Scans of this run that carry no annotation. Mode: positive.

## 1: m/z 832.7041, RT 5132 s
{(815.625, 2%) (814.663, 6%) (789.663, 1%) (775.236, 1%) (773.368, 7%) (747.904, 2%) (745.558, 2%) (649.808, 3%) (619.451, 1%) (529.849, 1%) (415.128, 2%) (355.119, 2%) (267.125, 2%) (185.082, 5%) (183.986, 100%)}

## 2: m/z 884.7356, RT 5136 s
{(884.732, 36%) (876.257, 2%) (868.494, 2%) (867.715, 15%) (866.932, 11%) (856.345, 2%) (840.583, 3%) (836.643, 2%) (827.305, 3%) (825.933, 9%) (824.529, 10%) (802.740, 2%) (799.615, 5%) (797.538, 2%) (770.992, 2%) (754.484, 2%) (731.314, 2%) (710.704, 1%) (701.620, 2%) (677.827, 1%) (628.683, 4%) (618.543, 9%) (616.474, 2%) (601.488, 6%) (600.588, 2%) (599.492, 1%) (571.183, 1%) (558.457, 2%) (515.914, 1%) (509.866, 2%) (508.371, 6%) (504.346, 4%) (410.430, 2%) (308.083, 1%) (185.222, 1%) (184.014, 100%)}

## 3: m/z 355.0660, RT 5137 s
{(355.066, 99%) (339.035, 3%) (285.006, 100%) (268.975, 4%) (266.996, 18%) (183.020, 1%) (103.074, 11%) (91.056, 1%)}

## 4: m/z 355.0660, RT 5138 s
{(339.093, 4%) (338.285, 3%) (337.319, 11%) (336.254, 4%) (319.244, 1%) (297.130, 3%) (295.111, 3%) (294.217, 2%) (285.032, 4%) (269.005, 2%) (268.027, 1%) (266.972, 100%) (255.125, 2%) (175.147, 12%) (103.106, 10%)}

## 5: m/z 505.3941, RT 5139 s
{(496.950, 64%) (489.324, 6%) (488.315, 71%) (487.335, 100%) (473.942, 6%) (469.249, 20%) (463.188, 9%) (462.231, 11%) (461.270, 9%) (460.328, 5%) (459.345, 7%) (455.704, 5%) (447.329, 42%) (446.107, 31%) (445.094, 40%) (443.401, 8%) (439.390, 6%) (431.390, 7%) (429.422, 10%) (428.064, 5%) (420.872, 4%) (420.227, 11%) (418.221, 6%) (417.296, 8%) (410.145, 6%) (403.449, 5%) (393.452, 10%) (373.089, 7%) (363.133, 12%) (361.185, 5%) (321.318, 5%) (313.116, 5%) (281.007, 7%) (253.108, 7%) (227.216, 5%) (149.896, 4%)}

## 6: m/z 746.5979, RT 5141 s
{(738.195, 1%) (729.671, 7%) (728.771, 7%) (727.853, 5%) (714.638, 1%) (711.498, 3%) (703.549, 5%) (702.472, 2%) (688.698, 1%) (686.429, 4%) (672.559, 1%) (669.397, 2%) (666.550, 2%) (661.079, 1%) (659.134, 1%) (605.573, 21%) (547.409, 8%) (482.513, 1%) (463.195, 2%) (184.009, 100%)}

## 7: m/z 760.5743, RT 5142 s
{(748.605, 1%) (744.221, 1%) (743.538, 12%) (742.576, 10%) (730.036, 1%) (725.657, 2%) (724.472, 2%) (722.145, 2%) (718.882, 1%) (715.166, 1%) (703.135, 3%) (702.412, 2%) (701.565, 3%) (700.660, 5%) (698.889, 1%) (675.919, 1%) (675.203, 2%) (672.516, 1%) (670.886, 1%) (669.322, 1%) (619.693, 2%) (578.893, 2%) (574.724, 2%) (547.490, 9%) (505.183, 4%) (504.260, 5%) (503.252, 1%) (496.506, 4%) (459.854, 1%) (432.295, 1%) (431.234, 2%) (329.147, 1%) (283.092, 2%) (280.954, 2%) (184.004, 100%)}

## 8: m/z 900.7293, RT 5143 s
{(883.836, 59%) (882.681, 26%) (882.061, 4%) (868.450, 7%) (865.701, 11%) (856.590, 11%) (854.769, 5%) (842.806, 12%) (841.652, 69%) (841.012, 20%) (838.474, 5%) (826.617, 5%) (819.119, 6%) (815.787, 8%) (813.766, 4%) (801.138, 4%) (777.895, 4%) (770.463, 4%) (745.650, 4%) (717.896, 5%) (699.797, 5%) (677.301, 3%) (675.837, 5%) (619.761, 5%) (618.560, 5%) (603.594, 8%) (601.658, 35%) (600.448, 6%) (593.851, 4%) (551.786, 6%) (532.314, 6%) (520.622, 5%) (504.324, 3%) (472.849, 6%) (366.276, 4%) (184.043, 100%)}

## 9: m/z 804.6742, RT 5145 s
{(796.384, 5%) (787.514, 11%) (786.541, 11%) (770.651, 1%) (767.294, 2%) (762.398, 1%) (761.511, 9%) (746.918, 3%) (745.718, 10%) (745.086, 2%) (744.433, 6%) (743.638, 2%) (730.864, 5%) (728.678, 1%) (717.503, 3%) (710.274, 2%) (676.896, 1%) (663.469, 6%) (654.746, 2%) (630.267, 2%) (623.014, 2%) (621.537, 3%) (619.709, 3%) (611.360, 2%) (591.436, 8%) (577.663, 3%) (540.698, 2%) (532.526, 2%) (520.768, 2%) (445.142, 2%) (430.427, 1%) (414.438, 2%) (285.335, 2%) (254.081, 2%) (184.884, 5%) (183.974, 100%)}

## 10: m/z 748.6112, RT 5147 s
{(731.596, 10%) (730.580, 16%) (729.943, 3%) (720.826, 1%) (713.419, 1%) (712.688, 2%) (705.756, 1%) (704.464, 2%) (702.404, 2%) (690.940, 7%) (688.862, 2%) (688.212, 6%) (687.583, 1%) (674.464, 1%) (664.307, 1%) (660.445, 1%) (607.667, 6%) (605.684, 1%) (582.845, 2%) (565.494, 2%) (563.571, 4%) (549.449, 2%) (548.408, 1%) (547.742, 2%) (538.516, 1%) (524.488, 1%) (510.252, 4%) (491.473, 1%) (386.262, 1%) (385.399, 3%) (364.271, 10%) (253.037, 1%) (186.106, 2%) (185.101, 6%) (184.014, 100%)}

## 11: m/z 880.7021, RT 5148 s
{(880.702, 3%) (821.627, 28%) (697.637, 7%) (675.656, 16%) (185.075, 1%) (184.071, 100%) (146.980, 22%) (124.998, 3%)}

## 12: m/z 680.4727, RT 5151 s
{(671.037, 4%) (664.344, 8%) (663.455, 68%) (662.511, 100%) (659.475, 4%) (645.390, 10%) (644.529, 5%) (638.374, 9%) (636.382, 7%) (635.758, 4%) (624.499, 37%) (622.134, 31%) (621.102, 21%) (620.180, 29%) (618.772, 5%) (617.340, 5%) (610.848, 5%) (606.313, 6%) (603.731, 6%) (601.484, 4%) (594.111, 4%) (584.330, 9%) (574.103, 3%) (568.452, 7%) (566.282, 4%) (548.186, 9%) (485.116, 10%) (469.327, 5%) (448.407, 6%) (365.363, 5%) (360.332, 3%) (353.265, 4%) (336.301, 4%) (329.265, 4%) (286.114, 3%) (192.021, 4%)}

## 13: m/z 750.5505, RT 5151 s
{(400.991, 13%) (399.991, 6%) (398.990, 7%) (387.284, 5%) (361.270, 2%) (316.899, 2%) (186.075, 6%) (185.074, 19%) (184.071, 100%) (124.998, 2%) (95.084, 1%)}

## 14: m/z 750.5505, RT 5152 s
{(741.849, 13%) (734.479, 15%) (733.593, 31%) (732.766, 80%) (731.685, 23%) (718.337, 19%) (713.827, 8%) (707.714, 12%) (706.596, 8%) (704.580, 10%) (693.429, 7%) (692.819, 26%) (691.913, 94%) (690.491, 13%) (689.592, 10%) (686.544, 8%) (670.803, 7%) (668.316, 15%) (665.428, 15%) (663.752, 10%) (652.845, 8%) (626.226, 9%) (609.526, 9%) (601.515, 10%) (556.615, 7%) (546.814, 7%) (537.429, 10%) (493.405, 10%) (393.369, 8%) (390.314, 33%) (387.295, 18%) (364.336, 36%) (361.357, 24%) (186.099, 13%) (185.040, 27%) (184.022, 100%)}

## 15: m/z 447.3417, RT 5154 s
{(444.014, 1%) (431.199, 17%) (429.347, 18%) (419.286, 2%) (406.138, 2%) (405.253, 2%) (404.118, 1%) (403.223, 2%) (389.294, 7%) (388.261, 1%) (387.188, 10%) (384.276, 1%) (377.279, 1%) (373.223, 3%) (371.299, 1%) (367.191, 1%) (349.175, 1%) (344.266, 1%) (333.301, 2%) (307.227, 27%) (295.108, 1%) (289.077, 100%) (280.155, 1%) (217.025, 1%) (179.102, 2%) (167.068, 2%) (149.097, 5%) (141.072, 63%) (85.077, 9%)}

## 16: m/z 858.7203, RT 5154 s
{(841.546, 5%) (840.156, 2%) (828.620, 2%) (800.945, 1%) (799.690, 3%) (798.493, 1%) (675.844, 3%) (602.662, 2%) (594.572, 3%) (574.566, 1%) (510.467, 1%) (184.941, 2%) (184.000, 100%)}

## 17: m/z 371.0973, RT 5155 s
{(355.065, 36%) (339.034, 3%) (301.054, 2%) (299.057, 8%) (285.006, 100%) (283.044, 2%) (281.048, 6%) (268.974, 4%) (266.995, 16%) (223.061, 1%) (205.959, 1%) (195.033, 7%) (167.053, 2%) (151.039, 4%) (149.043, 11%) (129.053, 2%) (116.966, 2%) (111.042, 2%) (106.085, 2%) (104.991, 1%) (91.056, 1%)}

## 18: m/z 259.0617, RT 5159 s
{(242.100, 12%) (241.188, 100%) (240.085, 17%) (231.168, 12%) (230.232, 17%) (223.175, 6%) (217.109, 85%) (216.019, 7%) (215.125, 19%) (214.138, 10%) (213.101, 54%) (203.147, 17%) (199.083, 44%) (187.193, 6%) (185.174, 22%) (177.143, 25%) (175.076, 18%) (165.103, 10%) (161.002, 8%) (159.097, 5%) (156.926, 8%) (147.058, 16%) (143.071, 5%) (139.048, 13%) (128.950, 5%) (128.086, 14%) (125.051, 9%) (124.027, 10%) (123.165, 8%) (115.913, 4%) (113.992, 7%) (113.101, 6%) (101.096, 3%) (90.012, 44%) (76.074, 4%) (72.024, 5%)}

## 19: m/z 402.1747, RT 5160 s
{(402.174, 15%) (384.329, 16%) (383.324, 18%) (376.299, 8%) (361.956, 18%) (356.291, 8%) (338.829, 7%) (316.899, 38%) (314.881, 8%) (313.278, 7%) (283.259, 100%) (234.109, 11%) (222.974, 8%) (205.957, 9%) (135.078, 17%) (120.930, 6%) (103.037, 8%) (100.111, 12%)}

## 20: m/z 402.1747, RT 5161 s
{(393.244, 26%) (385.205, 88%) (384.301, 100%) (383.409, 39%) (370.246, 11%) (367.084, 9%) (366.413, 12%) (361.130, 8%) (360.345, 9%) (358.364, 3%) (357.199, 4%) (346.149, 4%) (344.115, 10%) (342.169, 28%) (339.169, 10%) (330.266, 4%) (328.365, 3%) (325.335, 7%) (321.280, 3%) (316.222, 4%) (314.351, 10%) (312.249, 10%) (308.043, 6%) (287.233, 6%) (283.274, 25%) (275.284, 8%) (269.173, 4%) (268.149, 11%) (255.253, 4%) (253.204, 5%) (248.117, 4%) (229.237, 3%) (211.174, 4%) (207.108, 4%) (205.214, 3%) (193.125, 4%)}

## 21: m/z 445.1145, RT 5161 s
{(400.141, 4%) (384.412, 4%) (375.382, 3%) (371.199, 6%) (359.023, 100%) (341.013, 65%) (324.982, 6%) (320.961, 7%) (316.694, 4%) (311.290, 5%) (253.135, 9%) (251.905, 4%) (225.039, 13%) (223.968, 5%) (222.974, 9%) (207.965, 6%) (206.969, 5%) (205.957, 4%) (195.191, 4%) (195.096, 5%) (181.082, 6%) (177.158, 4%) (168.987, 5%) (167.053, 7%) (149.043, 42%) (133.083, 9%) (123.116, 4%) (123.038, 4%) (106.875, 4%)}

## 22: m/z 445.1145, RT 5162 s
{(429.126, 100%) (428.259, 16%) (427.341, 37%) (426.430, 7%) (409.286, 14%) (402.983, 3%) (401.172, 6%) (400.344, 5%) (398.945, 4%) (388.968, 2%) (387.143, 13%) (385.202, 14%) (383.298, 4%) (373.298, 3%) (371.427, 3%) (369.275, 2%) (367.276, 6%) (365.403, 3%) (363.310, 5%) (360.209, 3%) (355.185, 5%) (353.241, 4%) (346.296, 4%) (338.410, 3%) (333.160, 3%) (312.282, 3%) (311.261, 15%) (287.104, 3%) (267.165, 2%) (215.166, 3%) (211.222, 5%) (205.033, 2%) (194.985, 3%) (179.195, 3%) (137.078, 3%) (119.106, 2%)}

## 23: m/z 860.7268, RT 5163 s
{(843.646, 26%) (842.490, 25%) (839.367, 4%) (830.721, 4%) (825.335, 7%) (819.368, 7%) (802.788, 11%) (801.668, 28%) (800.310, 12%) (787.023, 7%) (773.606, 6%) (772.713, 5%) (760.869, 4%) (755.528, 4%) (726.984, 3%) (715.601, 6%) (692.655, 3%) (688.931, 5%) (672.564, 3%) (660.428, 3%) (609.167, 3%) (604.351, 14%) (587.614, 3%) (580.009, 4%) (572.367, 3%) (536.252, 6%) (517.274, 5%) (479.343, 3%) (478.454, 3%) (456.193, 4%) (426.283, 4%) (414.421, 4%) (385.263, 4%) (186.121, 13%) (185.043, 24%) (183.975, 100%)}

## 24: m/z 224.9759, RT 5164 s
{(209.008, 10%) (208.043, 28%) (207.169, 100%) (197.073, 3%) (184.005, 11%) (183.154, 21%) (182.198, 34%) (180.975, 13%) (179.061, 49%) (175.211, 4%) (164.137, 2%) (161.962, 3%) (156.116, 2%) (155.129, 3%) (151.092, 6%) (149.051, 6%) (145.047, 2%) (141.038, 1%) (139.008, 3%) (105.064, 2%)}

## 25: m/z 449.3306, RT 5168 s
{(449.328, 100%) (433.160, 9%) (432.310, 18%) (431.295, 63%) (427.686, 3%) (421.405, 4%) (419.781, 5%) (411.114, 6%) (408.116, 4%) (407.229, 16%) (405.973, 3%) (405.302, 8%) (403.332, 3%) (393.074, 2%) (392.126, 7%) (390.938, 36%) (389.116, 36%) (386.380, 3%) (377.340, 3%) (375.392, 5%) (371.056, 4%) (365.172, 4%) (364.143, 4%) (363.318, 3%) (352.681, 4%) (345.168, 3%) (344.239, 4%) (339.099, 3%) (334.993, 3%) (319.259, 2%) (309.290, 3%) (291.071, 7%) (290.272, 10%) (193.047, 3%) (178.940, 8%) (141.069, 8%)}

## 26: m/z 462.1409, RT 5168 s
{(460.184, 16%) (458.163, 5%) (359.025, 8%) (348.071, 4%) (341.013, 8%) (286.844, 5%) (254.721, 6%) (224.973, 10%) (223.975, 76%) (222.974, 34%) (207.963, 8%) (179.033, 46%) (178.025, 100%) (163.002, 23%) (162.007, 82%) (138.991, 12%) (136.999, 32%) (120.980, 9%) (100.111, 8%)}

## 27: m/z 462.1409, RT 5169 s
{(460.224, 3%) (459.274, 4%) (453.424, 2%) (446.228, 1%) (445.142, 100%) (444.402, 36%) (443.455, 13%) (436.260, 2%) (434.089, 1%) (432.331, 2%) (431.366, 2%) (429.931, 2%) (427.325, 4%) (426.372, 2%) (418.138, 2%) (417.365, 1%) (406.420, 2%) (404.113, 8%) (403.025, 3%) (402.129, 18%) (400.176, 1%) (390.405, 1%) (388.384, 1%) (385.085, 2%) (376.962, 1%) (374.372, 2%) (360.176, 3%) (323.092, 2%) (321.992, 3%) (308.357, 3%) (304.116, 4%) (300.104, 1%) (227.958, 1%) (209.203, 2%) (179.087, 2%) (177.997, 11%)}

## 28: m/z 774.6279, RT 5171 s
{(757.689, 3%) (756.592, 17%) (755.277, 2%) (750.211, 2%) (742.505, 3%) (738.729, 2%) (732.844, 4%) (731.644, 12%) (730.836, 2%) (717.462, 2%) (714.569, 6%) (703.870, 2%) (700.375, 2%) (689.263, 2%) (687.315, 2%) (686.609, 2%) (644.639, 2%) (633.670, 4%) (619.117, 2%) (560.435, 2%) (547.443, 3%) (546.612, 3%) (540.786, 2%) (532.517, 3%) (519.300, 3%) (518.601, 2%) (517.137, 4%) (509.560, 3%) (470.271, 2%) (469.497, 2%) (429.200, 3%) (390.351, 2%) (361.176, 3%) (210.996, 2%) (185.006, 2%) (183.985, 100%)}

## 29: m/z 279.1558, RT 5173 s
{(261.217, 19%) (261.161, 17%) (261.133, 11%) (261.054, 8%) (243.207, 12%) (236.998, 20%) (236.000, 10%) (223.975, 12%) (222.974, 30%) (221.112, 10%) (221.003, 7%) (219.037, 55%) (218.905, 16%) (207.971, 28%) (206.971, 24%) (205.971, 25%) (201.043, 16%) (191.142, 9%) (191.103, 8%) (182.989, 13%) (153.088, 7%) (149.094, 8%) (149.021, 100%) (139.072, 8%) (137.130, 9%) (137.095, 8%) (135.115, 11%) (123.115, 14%) (123.079, 18%) (121.099, 18%) (109.100, 11%) (95.085, 18%)}

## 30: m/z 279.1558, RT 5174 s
{(263.124, 4%) (262.006, 7%) (261.046, 100%) (250.237, 3%) (249.270, 4%) (247.185, 8%) (243.111, 2%) (241.112, 4%) (234.227, 6%) (233.209, 11%) (223.186, 10%) (221.165, 9%) (218.999, 21%) (216.959, 2%) (209.042, 3%) (205.857, 2%) (205.067, 51%) (193.069, 5%) (183.019, 6%) (177.113, 5%) (169.200, 5%) (166.916, 12%) (164.035, 2%) (151.025, 8%) (149.147, 25%) (145.067, 2%) (137.109, 2%) (134.949, 3%) (95.074, 4%) (56.994, 4%)}

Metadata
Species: Homo sapiens
Mass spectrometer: LTQ Orbitrap Velos
Treatment: pandemic H1N1 influenza virus (Cal04)
Material: cultured lung cells, lipid extract
Time: 7 h
Method: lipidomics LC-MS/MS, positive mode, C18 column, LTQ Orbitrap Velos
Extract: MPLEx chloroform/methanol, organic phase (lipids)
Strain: Calu-3
Title: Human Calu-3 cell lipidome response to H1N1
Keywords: omics, lipidomics, H7N9
